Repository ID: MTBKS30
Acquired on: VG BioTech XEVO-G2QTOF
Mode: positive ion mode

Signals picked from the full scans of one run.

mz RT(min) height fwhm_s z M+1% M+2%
384.088 0.97 4.3e2 1 - - -
303.068 0.97 4.3e2 1 - - -
233.985 0.97 3.9e2 1 - - -
225.019 0.97 3.3e2 1 - - -
410.016 0.97 3.2e2 1 - - -
461.210 0.97 5.1e2 1 - - -
531.062 0.98 4.7e2 1 - - -
444.172 0.98 3.2e2 1 - - -
193.069 0.98 5.4e2 1 - - -
263.013 0.98 4.9e2 1 - - -
174.076 0.98 3.8e2 2 - - -
294.006 0.98 3.6e2 1 - - -
304.064 0.98 3.5e2 3 - - -
335.078 0.98 3.0e2 2 - - -
229.128 0.98 3.2e2 1 - - -
495.023 0.98 4.5e2 1 - - -
307.083 0.99 6.5e2 1 - - -
664.120 0.99 3.6e2 1 - - -
231.097 0.99 3.4e2 1 - - -
175.022 0.99 3.0e2 3 - - -
198.148 0.99 3.7e2 2 - - -
229.975 0.99 3.6e2 1 - - -
442.158 0.99 3.7e2 1 - - -
495.005 0.99 3.1e2 1 - - -
303.062 0.99 3.0e2 1 - - -
226.068 1.00 5.0e2 0 - - -
365.116 1.00 4.7e2 1 - - -
324.011 1.00 3.3e2 3 - - -
347.053 1.00 3.1e2 1 - - -
144.125 1.00 2.9e2 1 - - -
177.042 1.00 7.0e2 2 - - -
277.935 1.00 6.5e2 2 - - -
229.125 1.00 3.4e2 3 - - -
275.994 1.00 7.0e2 1 - - -
219.964 1.01 3.6e2 1 - - -
263.094 1.01 3.0e2 1 - - -
363.163 1.01 3.3e2 1 - - -
216.967 1.01 3.1e2 1 - - -
379.170 1.01 4.4e2 1 - - -
230.987 1.01 3.7e2 2 - - -
